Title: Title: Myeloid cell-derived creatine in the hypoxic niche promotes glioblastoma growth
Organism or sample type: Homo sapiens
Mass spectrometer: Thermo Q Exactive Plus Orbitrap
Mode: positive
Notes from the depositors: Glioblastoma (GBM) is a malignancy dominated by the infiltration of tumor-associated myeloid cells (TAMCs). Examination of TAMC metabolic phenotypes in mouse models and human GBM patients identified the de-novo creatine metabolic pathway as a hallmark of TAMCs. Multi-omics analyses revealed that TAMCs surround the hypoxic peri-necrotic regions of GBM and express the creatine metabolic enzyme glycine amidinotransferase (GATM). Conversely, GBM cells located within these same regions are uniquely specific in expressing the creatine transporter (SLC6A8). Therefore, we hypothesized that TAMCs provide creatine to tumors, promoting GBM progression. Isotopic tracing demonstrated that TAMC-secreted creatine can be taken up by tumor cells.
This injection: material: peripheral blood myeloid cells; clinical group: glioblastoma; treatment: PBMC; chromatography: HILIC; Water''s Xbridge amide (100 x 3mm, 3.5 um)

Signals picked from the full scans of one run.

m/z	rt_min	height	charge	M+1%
105.1103	1.80	1.9e4	-	-
444.3319	1.80	1.6e4	-	-
79.0303	1.80	1.4e4	-	-
126.0913	1.80	8.7e3	-	-
132.0848	1.84	1.4e4	-	-
163.0008	1.84	1.3e4	-	-
82.9912	1.84	1.1e4	-	-
78.9556	1.84	9.6e3	-	-
68.0496	1.87	2.0e4	-	-
83.0338	1.87	1.6e4	-	-
180.9782	1.87	1.3e4	-	-
85.0759	1.87	1.2e4	-	-
271.8057	1.87	1.1e4	-	-
223.0527	1.90	1.4e4	-	-
75.0998	1.90	1.3e4	-	-
197.1284	1.90	1.2e4	-	-
345.2310	1.90	1.1e4	-	-
189.8898	1.90	1.1e4	-	-
83.0516	1.93	2.9e4	-	-
195.1128	1.93	1.5e4	-	-
77.0709	1.96	3.1e4	-	-
106.0522	1.96	1.9e4	-	-
156.1382	1.96	1.4e4	-	-
164.0916	1.96	1.2e4	-	-
98.9748	1.96	1.1e4	-	-
81.0642	1.96	9.8e3	-	-
139.9146	2.00	5.3e4	-	-
282.9798	2.00	1.5e4	-	-
112.0756	2.00	1.4e4	-	-
126.0742	2.00	1.2e4	-	-
238.9820	2.00	1.1e4	-	-
360.9572	2.00	1.1e4	-	-
249.1343	2.00	1.1e4	-	-
134.0712	2.03	2.2e4	-	-
135.0916	2.03	1.4e4	-	-
195.0877	2.03	1.4e4	-	-
160.1162	2.03	1.2e4	-	-
150.0582	2.06	4.1e4	-	-
266.1517	2.06	2.2e4	-	-
470.5783	2.06	1.7e4	-	-
211.9841	2.06	1.6e4	-	-
142.1226	2.06	1.5e4	-	-
230.2478	2.06	1.3e4	-	-
96.0572	2.09	2.0e4	-	-
322.7137	2.09	1.8e4	-	-
186.1123	2.09	1.6e4	-	-
82.0524	2.09	1.4e4	-	-
112.1121	2.09	1.3e4	-	-
347.3345	2.09	1.2e4	-	-
196.9611	2.09	1.1e4	-	-
448.3500	2.12	1.5e4	-	-
167.0927	2.12	1.5e4	-	-
160.9013	2.12	1.4e4	-	-
124.0240	2.12	1.4e4	-	-
181.0326	2.12	1.4e4	-	-
263.8225	2.12	1.4e4	-	-
94.0651	2.12	1.3e4	-	-
229.1410	2.12	1.2e4	-	-
133.0977	2.12	8.9e3	-	-
215.1576	2.16	1.7e4	-	-
83.0685	2.19	3.4e4	-	-
338.6875	2.19	2.0e4	-	-
60.0576	2.19	1.4e4	-	-
81.0527	2.19	1.4e4	-	-
183.0244	2.19	1.2e4	-	-
156.9838	2.19	1.2e4	-	-
407.0495	2.19	1.1e4	-	-
271.8058	2.22	1.5e4	-	-
165.1133	2.22	1.4e4	-	-
380.6718	2.22	1.4e4	-	-
200.1838	2.22	1.2e4	-	-
161.0708	2.22	9.9e3	-	-
80.9479	2.25	2.6e5	-	-
268.9984	2.25	1.9e5	-	-
106.0456	2.25	1.3e5	-	-
121.9743	2.25	1.0e5	-	-
351.0012	2.25	6.9e4	-	-
82.9448	2.25	6.4e4	-	-
300.9461	2.25	4.8e4	-	-
204.9673	2.25	3.9e4	-	-
123.9715	2.25	3.8e4	-	-
106.0524	2.25	3.0e4	-	-
121.9695	2.25	2.6e4	-	-
433.0036	2.25	2.3e4	-	-
239.9769	2.25	1.7e4	-	-
180.9873	2.25	1.6e4	-	-
266.1055	2.25	8.3e3	-	-
246.2369	2.28	2.0e4	-	-
96.0574	2.28	1.9e4	-	-
118.1168	2.28	1.9e4	-	-
302.7452	2.28	1.7e4	-	-
194.1174	2.28	1.4e4	-	-
101.0709	2.32	1.2e5	-	-
262.7582	2.32	4.5e4	-	-
183.1239	2.32	2.2e4	-	-
152.0220	2.32	1.7e4	-	-
197.8732	2.32	1.5e4	-	-
81.0362	2.32	1.4e4	-	-
81.9878	2.35	3.2e5	-	-
93.0447	2.35	4.3e4	-	-
